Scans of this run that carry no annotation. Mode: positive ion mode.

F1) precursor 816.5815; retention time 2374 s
184.0007:100 506.4503:3 550.3408:16 631.5914:29 675.5793:20

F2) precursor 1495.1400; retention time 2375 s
705.6381:55 719.6714:3 790.6188:100 791.6582:4 804.7012:9 973.6797:71 974.7375:3

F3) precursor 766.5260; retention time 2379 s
95.0848:6 109.1003:4 119.0845:4 121.1001:4 133.1000:4 135.1156:3 184.0718:100 203.1774:5 265.2505:4 339.2865:29 625.5139:18

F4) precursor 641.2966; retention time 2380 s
249.2167:3 267.2295:60 339.9896:20 585.4717:7 624.2111:100

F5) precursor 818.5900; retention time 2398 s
183.9971:100 184.9856:18 186.0069:4 550.3466:5 551.3409:11 552.3604:4 633.5692:3

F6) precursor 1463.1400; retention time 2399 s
704.6055:6 705.6068:58 717.7104:5 746.6470:4 758.6110:100 759.6281:7 760.6708:4 772.7242:9 929.7404:4 941.6785:95 942.6909:5 943.6926:4

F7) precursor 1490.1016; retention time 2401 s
705.6538:4 706.5929:14 732.5774:85 746.6042:14 758.5981:100 772.6230:14 784.6130:20 785.6880:6 915.6688:5 941.6696:6 967.7102:5 968.7018:8 1431.1547:9

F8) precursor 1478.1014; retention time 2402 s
720.6156:82 732.6033:61 734.7068:13 746.6142:66 758.6111:100 759.3026:5 760.6365:8 772.6439:16 903.7554:3 915.6892:4 929.7528:6 941.6956:6 1419.2279:9

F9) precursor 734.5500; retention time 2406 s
184.0072:100 185.0048:29 185.9906:12

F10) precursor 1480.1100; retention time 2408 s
690.5647:66 704.6455:10 720.5850:40 721.5544:57 722.5834:29 732.5912:30 733.5725:51 734.5895:37 735.6097:8 736.5832:6 746.5621:27 747.5857:60 748.6045:34 758.5818:35 759.5610:58 760.5967:50 761.6290:7 762.6644:6 772.7006:5 773.6537:10 774.6083:9 790.5751:100 791.3025:4 804.5811:18 930.7699:4 942.7794:5 973.7311:7 1421.0798:17

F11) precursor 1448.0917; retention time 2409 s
690.5659:78 704.5942:10 716.6057:10 732.5819:9 758.5987:100 772.6193:13 873.6831:4 941.6960:9 1389.0758:5

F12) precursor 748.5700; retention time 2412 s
184.0264:100 185.0112:30 186.0039:13 359.2587:20 364.2481:9 388.2585:12 390.2894:73 730.5531:14

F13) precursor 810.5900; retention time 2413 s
184.0203:100 185.0193:14 528.2601:3 669.5873:4

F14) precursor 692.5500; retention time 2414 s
184.0132:100 185.0235:24 186.0270:10 451.3177:4 452.3080:3 636.4736:9

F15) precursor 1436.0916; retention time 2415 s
690.5736:85 691.2377:3 704.6024:15 716.6758:7 720.5881:7 746.6117:100 760.6030:13 873.6268:5 929.6656:9 1377.1696:6

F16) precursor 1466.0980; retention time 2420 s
706.6083:5 707.7082:4 720.6067:93 732.6122:5 733.5895:9 734.5988:24 746.6104:100 747.5663:4 759.6654:5 760.6484:21 903.7251:5 929.7018:7 1407.1307:7

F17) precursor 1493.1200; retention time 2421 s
720.5688:3 721.5847:3 733.5753:3 734.6510:4 746.6061:100 747.6063:100 759.5786:4 760.6235:19 761.6261:16 772.6425:4 773.5996:5 929.6741:4 930.6858:5 1434.1118:6

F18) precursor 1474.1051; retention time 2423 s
690.5594:80 691.5168:6 704.5861:9 716.5960:27 758.6064:26 772.6699:6 783.7394:5 784.6243:100 798.6343:16 873.6647:4 967.6528:8 1415.1208:7

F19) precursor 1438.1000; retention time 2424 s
690.5872:51 691.5983:80 692.6052:64 704.7560:8 705.6024:16 706.6246:45 716.6881:4 717.6176:8 718.6859:11 720.5928:14 721.6757:9 722.6610:3 732.5975:52 733.6322:11 746.6293:76 747.6154:100 748.6130:62 760.7235:9 761.6877:13 762.6204:9 875.7264:4 889.6509:3 915.7749:8 916.7072:10 929.7274:4 930.7892:9 931.7297:8 1379.1985:12

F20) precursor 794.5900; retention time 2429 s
184.0106:100 184.9981:20 185.9961:5 651.5621:4 652.5839:7 653.5840:52 735.5309:13

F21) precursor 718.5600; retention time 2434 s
184.0291:100 185.0141:11 577.5456:12

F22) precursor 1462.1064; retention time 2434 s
690.5940:41 704.6129:10 716.6102:99 730.5851:15 746.6166:100 760.6331:16 772.6442:48 786.6657:9 899.7383:4 929.7775:8 942.8030:4 955.6674:3 1403.1052:10

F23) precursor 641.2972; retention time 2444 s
267.2086:56 339.9804:17 585.4232:21 624.2005:100 624.8384:3

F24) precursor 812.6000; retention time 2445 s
184.0303:100 184.9875:22 186.0096:5 627.5899:26 671.5349:4 753.5558:17 769.5095:4 812.6018:4

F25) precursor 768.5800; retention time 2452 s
184.0227:67 185.0008:12 186.0144:4 527.3675:4 585.5305:7 625.5603:8 626.5763:12 627.5724:100 709.5160:46

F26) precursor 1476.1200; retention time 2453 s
690.6224:5 691.6056:12 692.5990:100 693.6805:5 704.6320:6 706.5992:10 716.6463:10 717.6100:12 718.5938:35 730.6893:7 732.7448:5 743.7229:3 758.6167:27 759.6476:12 760.6292:13 772.6727:9 773.6653:5 784.6050:86 785.6810:16 786.6395:13 798.6354:21 875.7446:4 956.7485:3 967.8258:11 1417.0546:14

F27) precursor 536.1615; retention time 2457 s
149.0437:44 167.0542:14 221.0826:11 223.0619:9 225.0412:3 239.0930:6 264.2666:3 281.0490:64 299.0595:100 326.9628:4 341.0151:9 344.9735:26 359.0257:16 415.0332:36

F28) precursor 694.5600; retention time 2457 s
184.0720:100 185.0756:28 186.0762:13

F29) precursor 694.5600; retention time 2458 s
184.0086:100 185.0036:33 186.0068:14 638.4255:16

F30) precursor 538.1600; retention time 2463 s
91.0569:6 149.0438:79 150.0427:11 151.0404:20 167.0543:25 169.0504:6 221.0826:12 223.0642:12 225.0446:7 239.0931:7 281.0492:61 282.0496:33 283.0463:57 299.0596:96 300.0601:49 301.0567:100 328.9612:5 341.0159:5 343.0128:10 344.9736:19 345.9735:15 346.9715:35 359.0262:10 360.0267:9 361.0231:20 415.0340:10 416.0337:13 417.0316:49

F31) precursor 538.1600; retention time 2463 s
281.0206:9 282.0287:6 283.0219:10 504.1511:6 505.1189:35 520.1020:21 521.1418:100

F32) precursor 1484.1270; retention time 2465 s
691.5689:4 692.6126:74 706.6106:12 716.6113:9 717.6259:10 718.6166:44 732.6064:5 766.6254:32 767.6367:13 768.6106:11 780.6027:5 792.6533:100 793.6698:7 794.6299:5 806.6671:17 875.7268:5 949.6835:5 975.6969:9 1425.2308:9

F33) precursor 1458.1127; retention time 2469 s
691.5952:4 692.6030:100 706.5771:10 716.5855:4 742.6508:5 766.6177:82 767.6217:5 768.6613:3 780.6406:15 875.6771:4 949.6967:10 1399.2062:5

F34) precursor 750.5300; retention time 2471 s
364.2920:76 365.2867:100 366.2958:50 385.3006:19 386.3127:39 387.3027:29 390.2916:3 609.5833:10 732.6148:38

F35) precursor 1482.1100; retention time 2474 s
690.5574:12 692.5911:6 716.5970:81 730.6259:10 766.6293:100 780.6259:13 790.6123:5 792.6471:22 899.6520:5 949.7642:8 1423.1143:6

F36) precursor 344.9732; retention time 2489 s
171.0606:4 186.0758:4 187.1480:3 217.2715:5 233.1439:22 241.2549:5 245.2672:11 255.2355:5 263.3109:6 270.3373:16 273.2457:4 279.2134:3 283.1660:5 288.2984:36 289.2785:19 298.3332:17 303.1848:4 311.3062:5 313.1868:100 314.1490:8 317.2683:6 326.2116:5 327.1573:59 328.3559:9 329.1430:11

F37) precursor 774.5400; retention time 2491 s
184.0179:4 385.2714:33 390.2739:100 633.5405:4 756.5533:14

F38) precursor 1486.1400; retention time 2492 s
692.6614:54 693.5961:71 694.5618:26 706.6736:6 708.7035:7 717.6264:6 718.6309:100 719.6003:93 720.6240:66 732.4518:8 733.7088:10 742.6892:7 766.5696:51 767.7100:63 768.6980:75 769.6119:13 780.5887:8 781.7415:16 782.7194:12 792.6893:33 793.7549:68 794.6288:47 807.7532:12 808.7668:19 950.8718:6 976.7395:13 977.8171:8 1427.2113:30

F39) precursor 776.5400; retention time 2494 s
91.0538:4 93.0694:5 95.0849:5 107.0848:4 119.0842:6 133.1000:3 184.0719:100 185.0754:16 186.0759:15 292.2980:7 293.3009:7 385.2704:18 386.2738:28 387.2777:20 390.2729:7 391.2771:9 392.2794:5

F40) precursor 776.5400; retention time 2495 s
184.0280:4 385.2848:18 386.2874:32 387.2827:22 390.2859:69 391.2816:100 392.2814:54 591.5675:7 635.5588:9 758.5792:30

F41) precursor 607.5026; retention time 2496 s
261.2173:5 265.2239:3 267.2690:3 277.2003:4 279.2406:100 291.1833:4 309.1820:5 495.2780:9 551.3417:98 552.3536:3 589.5368:13

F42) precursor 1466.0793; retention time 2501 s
692.5721:28 693.5710:50 694.6566:24 706.6808:12 707.6484:14 718.6395:76 719.5852:100 720.5821:93 732.6418:49 733.6185:42 734.5797:46 745.7503:7 746.5806:65 747.5700:63 748.6665:50 749.6005:5 758.6923:5 759.5560:8 760.6511:23 761.6010:21 762.5721:9 772.6558:10 773.6537:32 774.6949:19 787.6625:5 929.6648:8 930.7161:9 1407.0657:20

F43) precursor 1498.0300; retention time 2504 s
692.6083:5 704.7369:4 705.7427:12 706.5764:29 716.5394:12 718.6105:8 719.5180:3 720.6071:9 730.6179:3 732.5624:78 733.7021:6 746.6322:7 766.5677:100 767.2640:3 780.6296:18 782.6859:24 792.6470:61 793.6549:10 794.6957:6 796.7031:3 806.6573:12 817.5826:3 915.6213:3 949.8453:4 975.9551:4 976.8367:5 1439.1943:10

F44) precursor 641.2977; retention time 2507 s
267.1980:57 339.9561:20 529.3961:3 570.4918:4 585.4295:44 624.1841:100

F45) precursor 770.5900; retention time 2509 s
184.0522:78 185.0296:20 186.0393:6 386.2549:5 505.2795:4 629.5518:21 647.5670:10 727.5172:100

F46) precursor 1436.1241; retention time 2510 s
692.6113:6 716.5754:4 717.6055:5 718.6093:100 719.6246:10 720.6132:7 732.6490:16 744.6359:8 901.6523:8 1377.2478:5

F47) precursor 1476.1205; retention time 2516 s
692.5612:17 706.6615:4 707.5442:3 716.6437:7 717.8605:6 718.5852:100 732.5964:28 733.6188:5 734.6439:11 742.6221:9 743.6747:5 744.5961:24 746.6089:5 758.5900:80 759.5945:6 760.6702:10 769.7119:7 770.7430:3 772.6245:16 784.6254:16 941.6763:9 1417.1827:9

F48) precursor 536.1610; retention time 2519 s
149.0437:44 167.0542:14 221.0825:10 223.0620:9 225.0409:3 239.0929:5 281.0490:64 299.0594:100 326.9631:4 341.0151:7 344.9735:25 359.0255:15 415.0332:34 479.2673:17 480.2701:6

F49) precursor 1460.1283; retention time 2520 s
692.6166:45 693.6216:4 706.6909:6 716.6443:9 717.6278:4 718.6339:100 732.6423:9 742.6273:61 743.6332:5 744.7415:17 756.6311:12 768.6420:52 782.6830:8 901.7344:4 925.8108:7 951.7773:4 1401.1300:9

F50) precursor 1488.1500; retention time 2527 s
692.6500:5 716.5921:10 718.6177:51 719.6279:95 720.6194:53 732.5886:9 733.6392:10 734.6089:8 742.6246:15 743.6335:5 744.6252:15 745.6890:8 746.6563:18 768.6405:62 769.6334:100 770.6285:62 772.6191:10 782.6727:10 783.6598:14 784.7374:13 795.6700:7 796.7065:6 902.7401:6 903.7627:6 951.6635:6 952.7072:11 953.7913:6 1429.2262:16

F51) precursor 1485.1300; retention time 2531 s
692.7185:19 693.6459:10 716.6196:62 717.6680:41 718.6296:84 719.6237:76 730.7020:7 731.7274:11 732.7179:8 733.6658:9 742.7224:60 743.6276:50 756.6796:8 757.7254:8 766.6084:54 767.6105:68 768.6390:85 769.6393:100 780.7068:16 781.7487:15 782.6701:15 783.6901:8 792.7162:17 793.7155:19 795.7393:12 949.7012:8 950.8429:8 1426.1945:13

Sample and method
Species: Homo sapiens
Acquired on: LTQ Orbitrap Velos
Preparation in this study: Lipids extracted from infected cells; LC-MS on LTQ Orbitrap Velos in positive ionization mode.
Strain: 2B4
Dose: MOI 5
Method: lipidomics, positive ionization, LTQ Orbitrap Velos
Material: cells
Treatment: icSARS-CoV delta ORF6 mutant infection
Time: 60 h post-infection
Title: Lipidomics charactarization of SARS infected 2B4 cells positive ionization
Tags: proteomics
